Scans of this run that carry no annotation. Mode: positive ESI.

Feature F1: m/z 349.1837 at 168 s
349.184:100

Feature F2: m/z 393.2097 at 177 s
393.210:100

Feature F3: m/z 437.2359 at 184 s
437.237:100

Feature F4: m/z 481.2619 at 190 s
481.262:100

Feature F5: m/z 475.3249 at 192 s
435.332:2 453.343:3 475.326:100

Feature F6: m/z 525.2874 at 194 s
525.288:100

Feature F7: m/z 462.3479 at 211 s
228.160:100 322.249:97

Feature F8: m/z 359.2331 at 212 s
228.158:100 237.144:96 247.112:100 265.123:98

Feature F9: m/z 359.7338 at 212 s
228.158:100 237.144:96 247.112:100 265.123:98

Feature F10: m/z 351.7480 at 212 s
96.081:100 228.158:41 237.144:40 247.112:41 265.123:40 322.249:40 342.186:59 344.219:35

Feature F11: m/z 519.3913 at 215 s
209.165:100 228.159:83 322.249:97 341.246:58 452.359:60 453.344:61

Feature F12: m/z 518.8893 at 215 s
209.165:100 228.159:83 322.249:97 341.246:58 452.359:60 453.344:61

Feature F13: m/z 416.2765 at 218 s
152.040:31 228.157:47 237.144:66 247.111:34 264.139:42 265.122:73 285.182:22 293.686:56 342.186:34 344.216:54 350.228:29 359.208:24 360.197:100 364.220:18 377.224:42 378.207:91 406.771:34 416.276:31

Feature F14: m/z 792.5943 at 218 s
322.249:1 435.333:1 548.419:2 661.501:6 774.584:30 792.595:100

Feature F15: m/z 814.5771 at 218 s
661.501:1 774.584:5 792.595:17 814.578:100

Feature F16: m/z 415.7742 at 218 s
152.040:31 228.157:47 237.144:66 247.111:34 264.139:42 265.122:73 285.182:22 293.686:56 342.186:34 344.216:54 350.228:29 359.208:24 360.197:100 364.220:18 377.224:42 378.207:91 406.771:34 415.775:84

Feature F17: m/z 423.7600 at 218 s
152.040:31 228.157:47 237.144:66 247.111:34 251.132:34 264.139:42 265.122:73 293.686:56 342.186:34 344.216:54 350.228:29 359.208:24 360.197:100 377.224:42 378.207:91 406.771:34 415.775:84 416.276:31

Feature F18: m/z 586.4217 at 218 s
209.165:61 227.175:31 228.160:69 322.249:53 339.277:22 341.244:50 418.782:73 435.333:36 452.360:45 464.825:26 471.352:29 521.367:25 529.881:52 565.443:59 566.429:44 567.424:21 577.417:27 586.424:100

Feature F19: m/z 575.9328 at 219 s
208.182:35 209.165:83 227.175:42 228.160:94 322.249:72 339.277:30 341.244:69 418.782:100 435.333:50 452.360:62 458.303:29 464.825:35 471.352:40 521.367:34 529.881:72 565.443:81 566.429:60 567.424:29

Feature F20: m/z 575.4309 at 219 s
208.182:35 209.165:83 227.175:42 228.160:94 322.249:72 339.277:30 341.244:69 418.782:100 435.333:50 452.360:62 458.303:29 464.825:35 471.352:40 521.367:34 529.881:72 565.443:81 566.429:60 567.424:29

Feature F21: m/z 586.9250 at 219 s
209.165:79 227.175:40 228.160:90 322.249:69 339.277:28 341.244:65 418.782:95 435.333:47 452.360:59 464.825:33 471.352:38 521.367:33 529.881:68 565.443:76 566.429:57 567.424:27 577.417:35 586.925:100

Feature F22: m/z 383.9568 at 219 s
208.182:100 359.240:47

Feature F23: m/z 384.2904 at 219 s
359.240:100

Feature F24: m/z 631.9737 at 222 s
340.260:18 454.333:22 475.324:100 566.430:36

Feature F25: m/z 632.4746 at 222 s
340.260:18 454.333:22 475.324:100 475.826:52 566.430:36

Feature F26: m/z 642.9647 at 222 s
454.333:20 475.324:90 475.826:47 566.430:32 633.966:13 634.456:14 642.964:100

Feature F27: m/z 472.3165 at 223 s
228.157:10 237.145:19 265.122:14 285.182:6 293.193:6 293.686:21 294.184:10 350.727:7 360.198:12 376.173:5 378.206:16 399.282:5 406.770:8 454.807:5 463.312:21 463.810:10 464.331:11 472.316:100

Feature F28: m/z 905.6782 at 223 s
887.672:10 905.680:100

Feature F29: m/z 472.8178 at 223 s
228.157:17 237.145:33 265.122:24 285.182:11 293.193:10 293.686:37 294.184:17 350.727:13 360.198:22 378.206:28 399.282:8 406.770:13 407.269:8 454.807:8 463.312:36 463.810:17 464.331:19 472.818:100

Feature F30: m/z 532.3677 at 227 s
114.092:45 209.165:81 227.175:28 228.160:45 321.265:16 322.249:83 339.275:29 340.261:27 341.244:52 434.349:16 435.333:40 436.327:20 452.359:34 453.347:29 454.335:19 455.331:8 511.870:7 532.368:100

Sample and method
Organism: Bacillus
MS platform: Waters Vion IMS QTof
Study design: Fermentation broths of 20 Bacillus strains were tested for antibacterial activity against a highly lethal Vibrio strain. Strains fall into two phylogenetic groups (B1 and B2), with B2 showing stronger inhibition. Metabolomics with PCA and OPLS-DA was used to find biomarkers of the active group.
This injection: extract: ethyl acetate; material: fermentation broth supernatant; strain: Bacillus phylogenetic group B2; chromatography: Reversed phase; ACQUITY UPLC BEH C18 (50 x 2.1mm,1.7um)
Data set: Metabolomics and Molecular Networking-Guided Screening of Bacillus-Derived Bioactive Compounds Against a Highly Lethal Vibrio Species
